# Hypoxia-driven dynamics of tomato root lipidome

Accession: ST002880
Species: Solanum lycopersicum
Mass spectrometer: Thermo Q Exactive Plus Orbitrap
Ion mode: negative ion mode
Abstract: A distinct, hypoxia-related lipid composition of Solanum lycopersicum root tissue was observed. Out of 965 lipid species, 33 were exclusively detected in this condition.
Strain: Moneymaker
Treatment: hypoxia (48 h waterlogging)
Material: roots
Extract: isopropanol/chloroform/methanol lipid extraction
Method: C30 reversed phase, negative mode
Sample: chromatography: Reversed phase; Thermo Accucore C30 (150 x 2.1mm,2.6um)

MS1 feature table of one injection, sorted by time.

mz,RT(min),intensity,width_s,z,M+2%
113.0227,33.77,3.5e5,8,-,-
137.0345,33.77,6.1e4,537,-,-
112.9907,33.80,9.1e4,67,-,-
173.1175,33.80,7.4e4,329,-,-
193.0347,33.80,5.9e4,11,-,-
112.9805,33.85,2.9e5,47,-,-
158.8921,33.85,9.3e4,19,-,-
368.9617,33.85,7.3e4,347,-,-
279.0723,33.93,9.3e4,527,-,-
114.9885,33.96,2.2e5,396,-,-
113.0227,33.98,3.5e5,10,-,-
112.9976,33.98,7.3e4,47,-,-
112.9443,34.04,2.5e5,18,-,-
209.8333,34.04,6.8e4,221,-,-
205.8392,34.07,1.8e5,435,-,-
158.8921,34.07,9.3e4,13,-,-
453.2262,34.09,7.0e4,263,-,-
658.3361,34.15,5.4e4,229,-,-
158.8920,34.20,9.8e4,8,-,-
272.0196,34.20,6.1e4,57,-,-
208.1419,34.20,5.7e4,329,-,-
345.9093,34.23,8.8e4,409,-,-
112.9804,34.26,3.2e5,32,-,-
112.9810,34.28,3.0e5,21,-,-
112.9720,34.34,6.1e4,18,-,-
112.9975,34.36,8.7e4,18,-,-
112.9445,34.39,2.6e5,11,-,-
158.8921,34.39,8.5e4,11,-,-
113.0229,34.53,3.4e5,15,-,-
112.9800,34.63,3.0e5,10,-,-
112.9458,34.63,2.9e5,10,-,-
112.9809,34.69,2.9e5,10,-,-
311.2230,34.69,5.4e4,70,-,-
113.0228,34.72,3.8e5,19,-,-
112.9444,34.72,2.5e5,18,-,-
145.0495,34.74,4.2e5,80,-,-
112.9977,34.77,9.1e4,16,-,-
152.9948,34.82,8.9e4,638,-,-
261.1345,34.85,6.8e4,601,-,-
138.0185,34.88,4.3e5,36,-,-
158.8921,34.93,1.0e5,11,-,-
113.0228,35.01,3.2e5,8,-,-
112.9800,35.07,3.1e5,23,-,-
112.9976,35.07,6.7e4,15,-,-
112.9455,35.12,2.9e5,36,-,-
158.8920,35.15,1.1e5,16,-,-
112.9973,35.18,8.6e4,11,-,-
113.0221,35.26,2.2e5,7,-,-
113.0232,35.37,3.8e5,10,-,-
112.9805,35.37,3.1e5,47,-,-
103.0387,35.39,2.7e5,895,-,-
553.2052,35.42,1.1e5,346,-,-
158.8921,35.45,1.1e5,15,-,-
112.9807,35.53,2.8e5,29,-,-
414.8972,35.58,6.5e4,78,-,-
138.0185,35.64,4.2e5,42,-,-
145.0495,35.64,3.8e5,23,-,-
112.9447,35.69,2.8e5,28,-,-
113.0228,35.74,3.6e5,32,-,-
112.9800,35.74,2.8e5,19,-,-
190.9998,35.74,5.4e4,351,-,-
100.9322,35.77,4.2e5,58,-,-
499.4357,35.77,6.8e4,164,-,-
500.2016,35.88,8.6e4,284,-,-
112.9977,35.91,8.1e4,42,-,-
113.0239,35.93,2.8e5,10,-,-
158.8921,35.93,9.9e4,16,-,-
112.9447,35.96,2.8e5,8,-,-
112.9807,36.01,2.9e5,24,-,-
158.8922,36.01,1.1e5,16,-,-
413.8966,36.04,1.7e5,459,-,-
112.9457,36.10,3.1e5,57,-,-
112.9966,36.10,6.9e4,42,-,-
215.1285,36.20,5.6e4,183,-,-
201.0763,36.28,7.4e4,858,-,-
115.0023,36.28,5.8e4,18,-,-
112.9801,36.37,3.1e5,55,-,-
225.0613,36.37,1.3e5,1001,-,-
113.0241,36.39,2.6e5,16,-,-
138.0185,36.45,3.8e5,11,-,-
100.9322,36.47,4.0e5,8,-,-
113.0228,36.53,3.8e5,28,-,-
158.8921,36.56,1.1e5,19,-,-
113.0236,36.61,3.6e5,11,-,-
124.9901,36.64,1.3e5,612,-,-
158.8921,36.77,1.0e5,15,-,-
112.9804,36.83,3.2e5,41,-,-
113.0229,36.85,3.7e5,13,-,-
250.9647,36.88,7.7e4,325,-,-
473.1827,36.91,1.5e5,519,-,-
112.9976,36.91,9.9e4,67,-,-
112.9448,36.96,2.9e5,32,-,-
112.9874,37.04,4.6e5,97,-,-
112.9884,37.04,4.2e5,466,-,-
112.9889,37.04,3.7e5,6,-,-
112.9456,37.04,3.0e5,11,-,-
438.2095,37.04,2.4e5,448,-,-
112.9906,37.04,1.1e5,45,-,-
112.9916,37.04,7.7e4,23,-,-
132.9222,37.07,5.3e5,52,-,-
169.0497,37.10,5.4e4,173,-,-
113.0231,37.21,3.6e5,8,-,-
112.9804,37.29,3.1e5,24,-,-
102.9553,37.34,8.7e4,342,-,-
598.1914,37.42,1.2e5,375,-,-
497.2523,37.42,6.5e4,300,-,-
112.9804,37.48,2.9e5,29,-,-
138.0185,37.50,4.1e5,117,-,-
158.8921,37.53,1.0e5,37,-,-
119.1065,37.56,1.5e5,734,-,-
170.9434,37.58,1.5e5,587,-,-
113.0229,37.61,3.4e5,19,-,-
112.9809,37.66,2.8e5,16,-,-
112.9444,37.66,2.3e5,19,-,-
132.9222,37.80,4.9e5,28,-,-
112.9800,37.85,3.0e5,21,-,-
483.2116,37.85,1.5e5,451,-,-
113.0235,37.88,3.6e5,11,-,-
112.9455,37.99,3.0e5,8,-,-
112.9459,38.07,2.6e5,15,-,-
496.1891,38.07,7.8e4,167,-,-
384.9355,38.10,4.7e5,398,-,-
113.0220,38.12,1.9e5,6,-,-
154.9726,38.15,3.1e5,412,-,-
179.0553,38.18,5.7e4,104,-,-
113.0230,38.26,3.7e5,13,-,-
552.2024,38.34,5.3e5,364,-,-
112.9810,38.34,3.1e5,31,-,-
597.1890,38.34,3.0e5,399,-,-
113.0239,38.34,2.8e5,8,-,-
187.9411,38.34,1.4e5,13,-,-
229.9371,38.34,8.3e4,10,-,-
145.0495,38.37,4.1e5,260,-,-
249.9781,38.37,3.6e5,479,-,-
112.9804,38.37,3.0e5,45,-,-
206.9419,38.37,1.3e5,308,-,-
230.9314,38.40,5.4e5,10,-,-
238.9320,38.40,4.4e5,13,-,-
204.9399,38.40,4.0e5,235,-,-
232.9297,38.40,3.2e5,60,-,-
235.9308,38.40,3.0e5,10,-,-
264.9345,38.40,2.9e5,10,-,-
202.9391,38.40,2.6e5,344,-,-
198.9411,38.40,2.6e5,130,-,-
114.9326,38.40,2.6e5,6,-,-
201.9402,38.40,2.5e5,268,-,-
114.9885,38.40,2.3e5,261,-,-
452.9229,38.40,2.1e5,6,-,-
332.9221,38.40,1.8e5,5,-,-
203.9404,38.40,1.6e5,138,-,-
127.0364,38.40,1.5e5,8,-,-
200.9395,38.40,1.5e5,219,-,-
157.0107,38.40,1.0e5,6,-,-
303.9136,38.40,9.6e4,8,-,-
583.1364,38.40,8.5e4,6,-,-
371.9011,38.40,7.7e4,6,-,-
178.8876,38.40,6.2e4,45,-,-
195.9915,38.42,2.9e5,8,-,-
196.9463,38.42,1.4e5,5,-,-
164.9465,38.42,9.4e4,6,-,-
134.9199,38.42,8.8e4,8,-,-
130.9564,38.42,8.4e4,6,-,-
262.9118,38.42,6.9e4,19,-,-
329.9017,38.42,6.3e4,10,-,-
125.9276,38.45,5.5e5,6,-,-
157.9000,38.45,4.9e5,6,-,-
226.9624,38.45,2.0e5,6,-,-
260.9163,38.45,2.0e5,14,-,-
116.8858,38.45,1.7e5,13,-,-
115.8784,38.45,1.7e5,25,-,-
173.8951,38.45,1.4e5,6,-,-
144.8652,38.45,1.1e5,24,-,-
629.1273,38.45,1.0e5,6,-,-
159.9818,38.45,8.3e4,14,-,-
615.0751,38.45,7.6e4,6,-,-
131.9144,38.48,5.6e5,32,1,-
146.9205,38.48,4.2e5,8,-,-
275.8957,38.48,2.5e5,8,-,-
176.9124,38.48,2.5e5,10,-,-
280.8984,38.48,2.4e5,6,-,-
101.9227,38.48,2.4e5,27,-,-
261.9142,38.48,1.9e5,16,-,-
161.9175,38.48,1.5e5,16,-,-
272.9014,38.48,1.3e5,11,-,-
158.9676,38.48,1.1e5,18,-,-
115.9405,38.48,1.1e5,14,-,-
158.9096,38.48,9.8e4,8,-,-
135.8936,38.48,9.1e4,53,-,-
158.9229,38.48,8.0e4,8,-,-
260.8436,38.48,7.5e4,16,-,-
295.0065,38.48,6.7e4,24,-,-
159.0379,38.48,6.6e4,14,-,-
132.8990,38.48,5.9e4,27,-,-
132.8719,38.48,5.6e4,24,-,-
333.8560,38.50,5.3e5,13,-,-
160.9728,38.50,4.7e5,40,-,-
187.8880,38.50,4.6e5,21,-,-
198.8638,38.50,3.1e5,29,-,-
156.8938,38.50,3.1e5,42,-,-
260.8990,38.50,2.7e5,35,-,-
